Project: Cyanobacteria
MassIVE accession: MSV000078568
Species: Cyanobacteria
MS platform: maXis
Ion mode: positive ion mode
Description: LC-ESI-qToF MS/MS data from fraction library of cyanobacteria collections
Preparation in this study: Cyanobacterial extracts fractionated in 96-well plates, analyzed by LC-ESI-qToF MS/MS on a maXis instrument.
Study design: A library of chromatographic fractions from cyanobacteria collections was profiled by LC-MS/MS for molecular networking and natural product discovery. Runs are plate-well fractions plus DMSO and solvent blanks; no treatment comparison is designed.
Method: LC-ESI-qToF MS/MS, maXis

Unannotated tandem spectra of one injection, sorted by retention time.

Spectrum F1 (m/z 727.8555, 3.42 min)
MZ = [195.1756, 448.1924, 454.2319, 458.1937, 476.2075, 491.2191, 491.7211, 492.2181, 492.7167, 493.2196, 493.7152, 494.2275, 495.2390, 510.1927]
relInt = [8, 9, 8, 11, 8, 60, 51, 100, 36, 20, 15, 16, 9, 14]

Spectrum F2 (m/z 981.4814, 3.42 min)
MZ = [492.2178, 494.2264, 495.2311, 496.2245, 497.2236, 498.2281, 508.2058, 508.2388, 509.1973, 509.2302, 510.2061, 511.2062, 512.2031, 513.2007]
relInt = [4, 100, 31, 36, 9, 4, 9, 5, 4, 5, 45, 21, 15, 4]

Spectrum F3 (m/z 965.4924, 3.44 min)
MZ = [494.2291, 495.2315, 496.2260, 497.2281]
relInt = [100, 26, 27, 6]

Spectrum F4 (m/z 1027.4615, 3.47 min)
MZ = [370.0309, 448.1922, 449.1892, 450.1825, 494.2317, 495.2271, 510.1922, 511.1984, 512.1939, 554.2420, 556.1976, 557.2014, 558.1937, 981.4182]
relInt = [20, 74, 17, 24, 42, 31, 27, 16, 17, 21, 100, 34, 21, 19]

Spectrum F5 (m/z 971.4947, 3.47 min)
MZ = [494.2281, 495.2311, 496.2263, 497.2288, 498.2335]
relInt = [72, 35, 100, 32, 8]

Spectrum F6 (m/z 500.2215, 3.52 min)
MZ = [165.0533, 183.0874, 195.1763, 209.0160, 276.1251, 305.1389, 312.0952, 404.0055, 411.1644, 454.2320, 496.2309, 497.2286, 498.2324, 498.7017]
relInt = [8, 5, 7, 5, 7, 5, 10, 6, 5, 6, 7, 100, 58, 8]

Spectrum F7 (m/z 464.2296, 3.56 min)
MZ = [129.0717, 147.0688, 195.0652, 207.0357, 224.2010, 246.0650, 257.1018, 407.7058, 435.7184, 439.7359, 457.2747, 462.2032, 462.2327, 462.7119]
relInt = [30, 26, 26, 33, 28, 26, 26, 38, 31, 27, 29, 30, 100, 29]

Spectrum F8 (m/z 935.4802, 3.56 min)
MZ = [464.2180, 465.2213, 466.2154, 467.2171, 494.2277, 495.2320, 496.2264, 497.2272]
relInt = [100, 29, 29, 9, 45, 10, 15, 5]

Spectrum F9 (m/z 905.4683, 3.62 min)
MZ = [464.2171, 465.2203, 466.2145, 467.2188, 468.2220, 494.2306]
relInt = [100, 26, 40, 5, 3, 5]

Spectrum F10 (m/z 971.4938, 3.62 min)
MZ = [494.2289, 495.2317, 496.2271, 497.2298, 498.2339]
relInt = [80, 50, 100, 44, 8]

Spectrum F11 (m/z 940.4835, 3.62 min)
MZ = [312.0997, 454.2375, 464.2181, 465.2210, 466.2155, 467.2172, 468.2194, 472.2447, 494.2278, 495.2313, 496.2270, 497.2305]
relInt = [12, 4, 85, 52, 100, 23, 8, 4, 52, 30, 39, 12]

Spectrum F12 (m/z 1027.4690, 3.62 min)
MZ = [412.2173, 448.1913, 450.1992, 494.2263, 495.2295, 496.2230, 510.1902, 513.1932, 554.2500, 555.2510, 556.2012, 556.2474, 558.2000, 981.4266]
relInt = [14, 24, 12, 59, 18, 34, 29, 12, 100, 29, 33, 64, 22, 14]

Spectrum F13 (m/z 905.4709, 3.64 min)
MZ = [464.2169, 465.2201, 466.2144, 467.2184]
relInt = [100, 25, 29, 9]

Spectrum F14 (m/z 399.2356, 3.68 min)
MZ = [157.9826, 168.0347, 198.2255, 202.0286, 208.9629, 228.1327, 242.0395, 270.2403, 313.1491, 344.1168, 344.2313, 383.6946, 391.2254, 396.3285]
relInt = [79, 73, 74, 71, 74, 71, 74, 100, 74, 70, 71, 80, 99, 77]

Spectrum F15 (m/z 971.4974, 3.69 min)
MZ = [494.2280, 495.2324, 496.2270, 497.2288, 498.2316]
relInt = [60, 36, 100, 32, 6]

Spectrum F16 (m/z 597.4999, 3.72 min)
MZ = [278.2091, 308.2213, 310.2350, 311.2381]
relInt = [7, 10, 100, 22]

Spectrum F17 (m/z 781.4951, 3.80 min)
MZ = [323.2610, 474.1998, 476.2142, 492.2105, 493.2162, 494.2266, 494.3763, 495.1332, 495.2274, 496.2232, 496.7507, 497.2321, 510.2440, 667.1241]
relInt = [3, 3, 5, 23, 8, 100, 3, 3, 26, 27, 3, 8, 3, 3]

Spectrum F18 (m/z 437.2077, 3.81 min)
MZ = [93.0667, 183.0212, 197.0589, 207.1742, 218.0590, 223.1662, 224.0778, 304.1500, 310.2365, 347.0383, 398.2046, 399.2231, 399.7191, 402.2261]
relInt = [25, 30, 33, 33, 48, 36, 28, 24, 28, 26, 27, 100, 31, 35]

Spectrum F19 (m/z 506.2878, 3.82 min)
MZ = [179.1413, 220.0509, 250.0606, 278.2108, 336.0564, 352.0966, 366.2509, 412.2458, 430.2573, 440.1992, 454.2100, 455.2219, 463.7615, 472.2237]
relInt = [68, 41, 63, 71, 59, 47, 41, 57, 48, 73, 100, 43, 40, 48]

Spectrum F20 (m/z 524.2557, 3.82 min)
MZ = [105.0371, 235.1406, 283.0577, 312.6801, 334.8694, 384.2122, 426.2011, 460.2798, 471.2695, 492.2093, 510.1964, 521.2341, 522.1567, 522.2643]
relInt = [53, 53, 49, 47, 55, 52, 53, 52, 47, 49, 54, 54, 58, 100]

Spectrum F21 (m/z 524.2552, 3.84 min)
MZ = [147.0432, 279.0907, 306.1935, 324.0577, 416.2764, 421.1708, 426.8170, 438.2056, 444.2245, 481.7721, 490.2022, 512.2814, 521.1789, 522.2551]
relInt = [61, 42, 42, 50, 35, 36, 36, 41, 39, 48, 38, 42, 35, 100]

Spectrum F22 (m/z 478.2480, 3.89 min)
MZ = [202.0419, 204.0364, 221.0709, 321.9998, 389.2553, 443.2193, 444.2269, 445.2306, 453.1873, 457.2552, 458.2651, 459.2572, 460.2618, 476.2585]
relInt = [54, 67, 26, 24, 32, 57, 26, 27, 23, 100, 49, 37, 66, 38]

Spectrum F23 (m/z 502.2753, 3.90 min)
MZ = [186.0925, 200.0481, 218.0582, 384.2160, 412.2463, 421.2430, 430.2630, 438.2033, 439.2052, 450.2383, 452.2207, 452.2760, 454.2119, 487.2548]
relInt = [23, 38, 36, 35, 78, 23, 24, 100, 47, 29, 96, 31, 51, 25]

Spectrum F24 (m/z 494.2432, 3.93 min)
MZ = [278.2050, 332.0664, 372.1739, 381.8252, 388.9858, 391.1368, 395.7773, 396.6963, 409.1599, 433.1393, 474.1487, 492.2086, 492.2667, 492.7100]
relInt = [12, 12, 8, 10, 9, 16, 9, 9, 9, 12, 8, 100, 11, 14]

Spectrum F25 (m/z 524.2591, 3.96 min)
MZ = [103.0562, 267.0838, 278.2087, 279.2156, 336.0907, 341.2505, 359.2061, 359.9910, 363.0064, 393.2243, 493.6560, 506.2272, 522.0073, 522.2575]
relInt = [4, 13, 27, 7, 5, 4, 4, 4, 4, 4, 4, 7, 4, 100]

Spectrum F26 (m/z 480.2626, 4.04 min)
MZ = [133.0876, 162.0536, 180.0629, 194.0771, 227.0883, 261.1302, 340.2230, 368.2187, 375.1909, 450.2813, 477.2778, 477.7256, 478.1755, 478.2353]
relInt = [13, 33, 17, 15, 14, 16, 13, 10, 11, 23, 14, 11, 13, 100]

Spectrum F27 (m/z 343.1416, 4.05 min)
MZ = [78.0685, 139.9788, 184.0356, 205.0467, 222.0785, 241.1134, 264.1390, 269.1886, 299.1641, 300.1709, 306.2161, 318.1727, 327.2710, 341.2589]
relInt = [48, 35, 52, 41, 40, 41, 36, 37, 100, 53, 44, 35, 42, 54]

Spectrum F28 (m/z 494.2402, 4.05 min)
MZ = [146.0659, 196.0605, 222.1111, 278.2078, 314.1998, 320.0432, 337.1130, 343.1304, 362.0814, 391.1426, 409.2120, 433.1387, 462.2134, 492.2123]
relInt = [10, 9, 9, 19, 9, 10, 12, 10, 11, 18, 13, 19, 12, 100]

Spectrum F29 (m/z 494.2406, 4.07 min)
MZ = [275.7047, 278.2111, 312.1887, 332.0598, 343.1299, 391.1499, 406.1340, 415.1251, 417.1597, 433.1347, 451.1452, 452.1473, 492.2121, 492.2769]
relInt = [4, 6, 5, 5, 5, 5, 4, 7, 4, 7, 8, 4, 100, 6]

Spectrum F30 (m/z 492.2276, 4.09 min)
MZ = [235.0573, 249.1290, 278.2075, 287.0903, 288.0830, 288.9173, 289.0906, 330.0647, 331.0797, 355.1209, 472.2234, 475.2016, 484.2911, 490.2699]
relInt = [21, 15, 18, 29, 100, 22, 25, 30, 22, 19, 23, 20, 16, 29]

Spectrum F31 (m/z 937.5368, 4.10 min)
MZ = [279.2116, 343.1284, 464.2396, 478.2337, 479.2301, 480.2480, 480.9884, 481.2499, 482.2481, 483.2565, 484.1926, 484.2468, 494.2188, 682.7227]
relInt = [5, 8, 4, 16, 5, 100, 4, 29, 39, 8, 5, 7, 6, 4]

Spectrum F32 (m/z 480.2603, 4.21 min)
MZ = [180.0619, 181.0695, 284.1388, 324.1037, 343.1320, 351.6976, 355.1167, 411.1086, 418.2687, 423.1107, 442.3180, 450.2810, 451.2939, 478.2303]
relInt = [5, 5, 5, 7, 9, 5, 5, 6, 6, 7, 5, 7, 7, 100]

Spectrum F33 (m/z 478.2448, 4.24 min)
MZ = [176.1033, 220.0791, 258.1172, 343.1328, 369.0505, 376.0021, 408.8995, 409.1813, 411.1249, 413.1234, 472.7441, 475.2607, 476.2179, 476.2831]
relInt = [44, 44, 41, 79, 48, 43, 41, 42, 42, 43, 41, 54, 100, 47]

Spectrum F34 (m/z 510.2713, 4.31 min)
MZ = [251.9235, 351.1637, 368.1237, 384.1717, 391.3778, 419.0286, 434.1113, 460.0052, 460.1802, 476.1936, 477.1978, 478.1960, 496.2377, 508.2250]
relInt = [32, 29, 35, 29, 29, 28, 30, 29, 43, 70, 36, 87, 38, 100]

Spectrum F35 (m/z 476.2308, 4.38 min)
MZ = [348.0961, 351.1303, 369.1397, 387.1511, 392.1554, 405.1631, 406.1639, 410.1667, 411.1674, 423.1731, 428.1788, 429.1789, 430.1653, 456.2506]
relInt = [30, 69, 99, 39, 30, 73, 45, 87, 30, 48, 100, 38, 33, 39]

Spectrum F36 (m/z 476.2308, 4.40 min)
MZ = [348.0970, 351.1293, 369.1397, 370.1429, 387.1451, 392.1536, 393.1575, 405.1593, 410.1649, 423.1686, 428.1774, 429.1788, 432.1689, 446.1922]
relInt = [16, 25, 22, 20, 25, 32, 12, 59, 37, 18, 100, 35, 12, 19]

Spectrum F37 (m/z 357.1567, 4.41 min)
MZ = [140.1401, 227.0648, 240.1076, 275.9997, 287.1552, 305.1903, 314.1839, 317.1455, 325.1619, 332.0480, 333.1955, 346.2624, 350.2209, 354.6702]
relInt = [32, 27, 35, 27, 35, 28, 100, 28, 37, 68, 25, 27, 26, 28]

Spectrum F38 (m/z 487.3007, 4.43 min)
MZ = [286.0839, 312.0996, 326.1021, 405.1565, 420.2281, 424.1483, 426.1415, 429.1528, 440.2318, 442.2037, 444.1656, 456.2474, 467.2484, 484.2581]
relInt = [77, 54, 54, 47, 53, 51, 43, 52, 49, 42, 56, 48, 47, 100]

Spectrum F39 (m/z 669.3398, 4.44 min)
MZ = [146.1024, 171.0461, 219.8901, 226.9600, 357.1467, 358.1498, 359.1392, 376.1639, 400.2101, 494.0346, 530.3130, 561.7052, 621.5092, 630.0962]
relInt = [8, 10, 8, 7, 100, 23, 14, 12, 7, 8, 7, 7, 8, 7]

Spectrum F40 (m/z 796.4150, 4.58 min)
MZ = [317.1269, 357.1378, 459.0868, 462.2365, 463.1862, 463.2371, 464.2348, 465.2325, 465.2624, 486.2002, 489.3029, 703.6789, 773.8688, 794.3572]
relInt = [7, 9, 8, 100, 8, 33, 61, 11, 11, 7, 8, 7, 8, 8]

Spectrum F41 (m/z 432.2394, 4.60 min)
MZ = [240.9864, 351.1298, 352.1314, 357.1451, 369.1394, 370.1432, 387.1526, 388.1519, 396.1503, 400.2274, 405.1626, 412.2118, 423.1662, 428.1726]
relInt = [18, 100, 31, 19, 54, 49, 76, 21, 18, 18, 81, 25, 24, 37]

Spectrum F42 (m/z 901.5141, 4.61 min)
MZ = [462.2372, 463.2404, 464.2345, 465.2371]
relInt = [100, 32, 35, 12]

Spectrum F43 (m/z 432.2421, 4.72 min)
MZ = [149.0436, 350.7522, 351.1285, 357.1533, 369.1378, 387.1527, 387.2241, 388.1566, 405.1630, 408.7001, 410.1644, 423.1822, 428.1772, 429.1822]
relInt = [16, 14, 60, 23, 49, 100, 13, 19, 69, 16, 24, 34, 31, 18]

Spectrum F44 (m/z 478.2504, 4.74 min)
MZ = [351.1255, 369.1425, 387.1482, 392.1547, 405.1627, 410.1666, 428.1760, 476.2212]
relInt = [38, 59, 73, 51, 68, 67, 92, 100]

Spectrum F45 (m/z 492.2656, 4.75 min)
MZ = [131.0950, 254.0131, 258.0929, 286.0789, 357.1413, 365.3262, 385.1112, 387.1442, 425.1365, 426.1594, 434.3119, 454.2276, 456.2273, 472.2204]
relInt = [63, 70, 57, 59, 74, 67, 75, 96, 100, 88, 60, 60, 81, 60]

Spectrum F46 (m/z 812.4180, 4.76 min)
MZ = [330.1559, 357.1443, 388.1776, 430.2202, 434.2787, 435.2164, 460.2714, 478.2330, 479.2358, 480.2316, 482.2352, 494.1818, 541.2672, 808.3782]
relInt = [7, 8, 7, 6, 6, 5, 6, 100, 21, 40, 6, 7, 5, 8]

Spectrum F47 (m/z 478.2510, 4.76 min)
MZ = [351.1272, 369.1415, 370.1394, 428.1767, 429.1815, 438.1743, 475.2278, 475.7237, 476.2208, 476.7253]
relInt = [83, 53, 45, 95, 46, 45, 82, 74, 100, 79]

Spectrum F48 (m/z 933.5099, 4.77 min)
MZ = [478.2340, 479.2362, 480.2313, 481.2330]
relInt = [100, 23, 34, 8]

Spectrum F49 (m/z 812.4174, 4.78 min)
MZ = [147.0383, 147.0600, 200.0471, 218.1184, 336.1920, 357.1476, 388.1808, 409.1454, 460.2237, 478.2328, 478.3321, 479.2397, 480.2325, 481.2317]
relInt = [12, 12, 10, 9, 10, 25, 16, 10, 11, 100, 10, 39, 73, 15]

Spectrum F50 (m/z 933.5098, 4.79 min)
MZ = [478.2333, 479.2353, 480.2306, 481.2324]
relInt = [100, 28, 35, 7]

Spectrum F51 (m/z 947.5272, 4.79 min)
MZ = [478.2316, 479.2335, 480.2298, 481.2372, 492.2480, 493.2503, 494.2451, 495.2488]
relInt = [48, 16, 22, 4, 100, 34, 36, 9]

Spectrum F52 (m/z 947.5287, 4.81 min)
MZ = [478.2323, 479.2354, 480.2307, 492.2484, 493.2517, 494.2461, 495.2473]
relInt = [35, 10, 12, 100, 22, 24, 8]

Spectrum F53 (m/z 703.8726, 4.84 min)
MZ = [248.1105, 388.2517, 424.2215, 426.2209, 432.1987, 438.1726, 440.1731, 475.2230, 475.7244, 476.2248, 476.7284, 477.2225, 477.7245, 496.2003]
relInt = [13, 15, 18, 19, 15, 28, 16, 100, 57, 80, 70, 45, 13, 13]

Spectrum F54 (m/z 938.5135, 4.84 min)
MZ = [478.2336, 479.2371, 480.2322, 481.2345, 482.2355]
relInt = [99, 57, 100, 26, 5]

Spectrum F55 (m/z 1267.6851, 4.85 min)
MZ = [478.2336, 479.2358, 480.2327, 481.2406, 494.1911, 806.3763, 807.3814, 808.3778, 809.3715, 810.3613, 812.3889, 813.4044, 814.3909, 815.4050]
relInt = [100, 27, 35, 10, 5, 20, 18, 11, 7, 8, 32, 11, 18, 6]

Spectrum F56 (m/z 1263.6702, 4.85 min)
MZ = [476.1818, 478.2307, 479.2380, 480.2254, 494.1970, 496.1932, 806.3743, 807.3813, 808.3735, 809.3735, 812.3820, 813.3937, 814.3998, 1261.6166]
relInt = [9, 97, 17, 20, 16, 10, 100, 42, 49, 16, 32, 15, 12, 8]

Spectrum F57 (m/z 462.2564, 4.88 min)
MZ = [127.0836, 157.0223, 164.0715, 165.0738, 185.0172, 186.0319, 202.0459, 220.0532, 221.0553, 426.2203, 427.2235, 428.2289, 429.2372, 454.6974]
relInt = [7, 13, 10, 7, 9, 8, 8, 16, 8, 14, 100, 31, 14, 7]

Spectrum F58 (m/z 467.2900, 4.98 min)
MZ = [146.0585, 165.0078, 170.0698, 178.0870, 351.1454, 374.1751, 387.1481, 419.1859, 434.2570, 438.2403, 439.2407, 459.1945, 464.2345, 465.2345]
relInt = [22, 39, 20, 22, 25, 23, 26, 20, 35, 45, 30, 21, 100, 32]

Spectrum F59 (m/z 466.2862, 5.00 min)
MZ = [146.0579, 147.0447, 165.0127, 357.1466, 369.1443, 406.2144, 423.6533, 434.2503, 436.2300, 438.2433, 447.1637, 463.1483, 463.2426, 464.2350]
relInt = [16, 15, 12, 11, 11, 11, 11, 15, 15, 29, 18, 12, 43, 100]

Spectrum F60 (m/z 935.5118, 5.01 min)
MZ = [305.9186, 351.2693, 357.1539, 386.2505, 418.8585, 466.2717, 478.2326, 479.2361, 479.3206, 480.2278, 481.2325, 694.6625, 707.2750, 713.8843]
relInt = [4, 4, 3, 4, 3, 3, 100, 14, 4, 31, 7, 4, 4, 3]

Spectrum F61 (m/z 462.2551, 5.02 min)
MZ = [137.0833, 138.0495, 210.0798, 221.0584, 225.0407, 234.2101, 359.1412, 391.1467, 414.1721, 427.2269, 434.2451, 437.1299, 441.0638, 460.2243]
relInt = [37, 29, 30, 31, 30, 40, 31, 31, 32, 89, 35, 100, 33, 37]

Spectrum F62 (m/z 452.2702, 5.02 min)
MZ = [155.0245, 182.0362, 183.0208, 201.0304, 218.0582, 351.1355, 352.1291, 369.1349, 387.1471, 405.1583, 410.1633, 423.1662, 424.2261, 428.1782]
relInt = [9, 9, 14, 9, 12, 13, 9, 13, 10, 17, 12, 9, 100, 9]

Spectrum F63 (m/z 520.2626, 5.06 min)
MZ = [147.0448, 162.1283, 224.1937, 336.6886, 354.1133, 405.8637, 424.7190, 442.7580, 454.1238, 456.1604, 464.2497, 495.2169, 507.4891, 518.2626]
relInt = [74, 77, 76, 72, 72, 76, 76, 96, 95, 70, 74, 89, 74, 100]

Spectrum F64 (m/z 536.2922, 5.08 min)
MZ = [175.1159, 350.2005, 353.2495, 384.0098, 443.8398, 449.7621, 450.0364, 455.8086, 466.2720, 509.9748, 517.2037, 533.2053, 533.3202, 534.1974]
relInt = [37, 37, 37, 41, 40, 37, 44, 38, 43, 42, 68, 100, 54, 95]

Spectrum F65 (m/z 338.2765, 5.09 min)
MZ = [138.0545, 180.8607, 194.8664, 237.8515, 262.0370, 262.1014, 267.1674, 277.1964, 280.0862, 300.3207, 317.7041, 318.1866, 325.1746, 336.2568]
relInt = [56, 71, 79, 60, 70, 100, 89, 56, 76, 79, 57, 56, 90, 83]

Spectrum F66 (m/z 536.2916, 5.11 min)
MZ = [122.9596, 162.0554, 271.8195, 348.9769, 371.1771, 416.8953, 419.1126, 427.9376, 430.2830, 500.2974, 507.1752, 533.2042, 534.1969, 534.2800]
relInt = [41, 47, 43, 43, 45, 45, 44, 43, 52, 49, 61, 100, 53, 52]

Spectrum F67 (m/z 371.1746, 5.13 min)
MZ = [91.0545, 133.0620, 169.9255, 243.9142, 251.1145, 257.1288, 281.1398, 293.2012, 297.1739, 327.2055, 329.1958, 335.7518, 345.2065, 355.0060]
relInt = [39, 39, 57, 57, 42, 51, 39, 43, 35, 100, 37, 53, 35, 42]

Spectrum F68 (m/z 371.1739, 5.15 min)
MZ = [54.0246, 158.0975, 167.0403, 271.1570, 295.6766, 327.1082, 327.1974, 328.2026, 335.2489, 335.7639, 345.2125, 346.2099, 346.8387, 351.1136]
relInt = [31, 31, 30, 40, 40, 38, 84, 45, 74, 49, 100, 78, 33, 35]

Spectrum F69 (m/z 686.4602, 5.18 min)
MZ = [140.1479, 357.1424, 365.3696, 369.1475, 371.1626, 372.1664, 373.1680, 456.2336, 475.1225, 509.3818, 527.7469, 614.5800, 644.3229, 654.3782]
relInt = [7, 14, 8, 6, 100, 23, 10, 10, 6, 6, 6, 6, 6, 9]

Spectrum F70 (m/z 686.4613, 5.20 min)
MZ = [279.3173, 338.2707, 357.1491, 363.0327, 364.8548, 371.1629, 372.1651, 373.1567, 460.1904, 462.1647, 510.2262, 536.3250, 613.7708, 669.6503]
relInt = [6, 13, 12, 7, 6, 100, 13, 9, 8, 6, 6, 7, 7, 6]

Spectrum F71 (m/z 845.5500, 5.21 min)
MZ = [147.0820, 216.1074, 357.2587, 371.1711, 372.1568, 384.2046, 395.2232, 444.2085, 478.2250, 530.2029, 532.4977, 724.5640, 811.2126, 826.4780]
relInt = [41, 32, 34, 52, 32, 32, 35, 34, 47, 100, 33, 38, 33, 31]

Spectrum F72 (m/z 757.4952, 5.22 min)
MZ = [252.0673, 338.2597, 367.2534, 371.1620, 374.1496, 408.1646, 439.1414, 462.7210, 478.2242, 513.2286, 681.4193, 713.3151, 731.3178, 737.3442]
relInt = [43, 71, 47, 100, 44, 41, 69, 42, 53, 42, 42, 49, 74, 59]

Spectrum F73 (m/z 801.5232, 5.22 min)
MZ = [340.2733, 371.1587, 377.1465, 415.2467, 489.3369, 492.2465, 518.2993, 631.3969, 673.7455, 719.3497, 752.3522, 756.5992, 797.3025, 799.2831]
relInt = [51, 89, 62, 61, 49, 100, 54, 54, 57, 58, 50, 50, 54, 53]

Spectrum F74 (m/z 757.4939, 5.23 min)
MZ = [109.0953, 133.0823, 209.1496, 306.9677, 358.1407, 371.1669, 387.1552, 617.1274, 700.2924, 716.5041, 731.3297, 749.3368, 752.3440, 753.5270]
relInt = [40, 40, 42, 44, 51, 80, 41, 41, 42, 40, 68, 100, 40, 44]

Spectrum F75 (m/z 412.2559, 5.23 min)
MZ = [158.1049, 172.0616, 173.0785, 199.0975, 296.1283, 297.6884, 347.1461, 371.1624, 372.1649, 374.1575, 389.1743, 405.1592, 409.2304, 410.2433]
relInt = [6, 7, 6, 7, 6, 7, 6, 100, 25, 10, 12, 10, 7, 9]

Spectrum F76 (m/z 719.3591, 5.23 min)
MZ = [349.1771, 371.1624, 372.1611, 373.1593, 402.1727, 407.1818, 539.9443, 587.7615, 655.4373, 662.3952, 680.4255, 681.4387, 681.6453, 715.4378]
relInt = [9, 100, 16, 20, 9, 16, 9, 9, 9, 9, 13, 16, 9, 21]

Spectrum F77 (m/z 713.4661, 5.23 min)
MZ = [143.0866, 179.1041, 280.1128, 290.9835, 338.2611, 371.1618, 372.1638, 385.1922, 511.6567, 607.0750, 620.2313, 637.0999, 697.7303, 711.3892]
relInt = [49, 54, 40, 47, 52, 100, 44, 40, 41, 40, 47, 44, 41, 47]

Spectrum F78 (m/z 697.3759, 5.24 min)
MZ = [159.0773, 291.1193, 295.0062, 338.2567, 371.1609, 372.1658, 373.1491, 382.2881, 389.1682, 391.1829, 412.1909, 631.0719, 638.3562, 652.7094]
relInt = [7, 8, 8, 8, 100, 23, 10, 9, 10, 6, 7, 8, 7, 7]

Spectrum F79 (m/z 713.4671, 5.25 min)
MZ = [218.9779, 338.2683, 349.1832, 371.1652, 372.1617, 384.1735, 386.1925, 497.3144, 507.1206, 629.3932, 665.2139, 684.4222, 709.2835, 710.3148]
relInt = [37, 37, 49, 100, 29, 31, 32, 29, 30, 35, 31, 31, 30, 31]

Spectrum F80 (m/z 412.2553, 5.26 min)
MZ = [46.0645, 162.9378, 171.0370, 174.0563, 198.0291, 207.1199, 293.1838, 358.1507, 370.9809, 371.1619, 372.1649, 378.1789, 394.7368, 409.2278]
relInt = [8, 6, 8, 10, 8, 6, 7, 7, 8, 100, 36, 14, 9, 7]

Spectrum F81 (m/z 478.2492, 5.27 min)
MZ = [133.0985, 176.8898, 257.0836, 294.3364, 311.8819, 351.1331, 392.1555, 412.7441, 426.2154, 437.1862, 456.1953, 475.3587, 476.2138, 476.3674]
relInt = [54, 58, 55, 54, 55, 68, 77, 58, 73, 67, 57, 100, 80, 69]

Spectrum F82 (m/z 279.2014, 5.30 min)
MZ = [95.0992, 97.9653, 109.1036, 115.1100, 130.0696, 133.1009, 151.1595, 159.1199, 194.9330, 209.1510, 215.1491, 237.1891, 260.3132, 268.1375]
relInt = [88, 71, 68, 98, 73, 64, 64, 64, 93, 71, 100, 90, 68, 81]

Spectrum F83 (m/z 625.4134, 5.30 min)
MZ = [232.0927, 281.1462, 350.1446, 371.1602, 371.3797, 372.1705, 373.1591, 461.1259, 528.2635, 545.2516, 553.2823, 576.3311, 582.5869, 589.2194]
relInt = [9, 8, 7, 100, 8, 20, 13, 8, 9, 8, 8, 9, 9, 9]

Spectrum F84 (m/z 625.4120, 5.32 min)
MZ = [199.1016, 319.1386, 319.8998, 352.2441, 371.1611, 372.1622, 373.1624, 375.1964, 389.1699, 395.2037, 420.1882, 427.2375, 553.2919, 586.7538]
relInt = [7, 8, 9, 7, 100, 20, 15, 7, 11, 7, 8, 7, 7, 8]

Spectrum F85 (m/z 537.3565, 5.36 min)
MZ = [45.0304, 259.2258, 279.1944, 280.1955, 373.7609, 383.1482, 399.0062, 401.1549, 419.1823, 425.2053, 487.2348, 494.2151, 495.2484, 513.2556]
relInt = [21, 24, 100, 29, 25, 24, 23, 23, 30, 23, 25, 22, 22, 22]

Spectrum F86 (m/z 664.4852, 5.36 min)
MZ = [263.1295, 281.1435, 282.1458, 295.1557, 299.1501, 313.1719, 331.1769, 338.2642, 371.1668, 621.3518, 639.3582, 640.3561, 641.3622, 647.4390]
relInt = [71, 38, 39, 80, 27, 35, 30, 32, 32, 83, 100, 46, 35, 36]

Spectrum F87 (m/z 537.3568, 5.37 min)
MZ = [83.1051, 150.0751, 199.0974, 217.2031, 267.0767, 279.1908, 280.1965, 371.1572, 406.1730, 419.1772, 503.2517, 511.2587, 512.2733, 512.3486]
relInt = [12, 18, 11, 11, 12, 100, 34, 12, 19, 11, 11, 16, 13, 12]

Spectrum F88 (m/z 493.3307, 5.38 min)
MZ = [162.0804, 216.0431, 256.0881, 365.1462, 381.1860, 383.1590, 384.1575, 401.1615, 419.1735, 424.1763, 425.1724, 442.1977, 460.2054, 491.3035]
relInt = [34, 32, 44, 43, 35, 58, 34, 37, 100, 69, 36, 86, 35, 32]

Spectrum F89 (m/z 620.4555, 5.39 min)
MZ = [112.9975, 200.0532, 263.1284, 277.2281, 281.1408, 306.2032, 313.1924, 356.1462, 401.1635, 419.1675, 518.2311, 579.7275, 603.4033, 605.4088]
relInt = [87, 73, 80, 66, 97, 74, 77, 100, 100, 69, 74, 74, 73, 84]

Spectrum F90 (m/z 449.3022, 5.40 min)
MZ = [337.1592, 366.1483, 371.1637, 383.1536, 401.1681, 401.6635, 403.1510, 406.1718, 419.1771, 420.1774, 424.1752, 437.1821, 442.1909, 444.1920]
relInt = [48, 37, 33, 29, 100, 37, 31, 31, 63, 24, 47, 51, 67, 28]

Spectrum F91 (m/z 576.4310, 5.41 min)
MZ = [108.8834, 221.1417, 234.1922, 263.1204, 354.2000, 408.2653, 409.2957, 439.1622, 496.1082, 515.2369, 534.5986, 549.1404, 559.3842, 562.3293]
relInt = [60, 67, 52, 62, 60, 62, 61, 67, 62, 66, 54, 57, 100, 63]
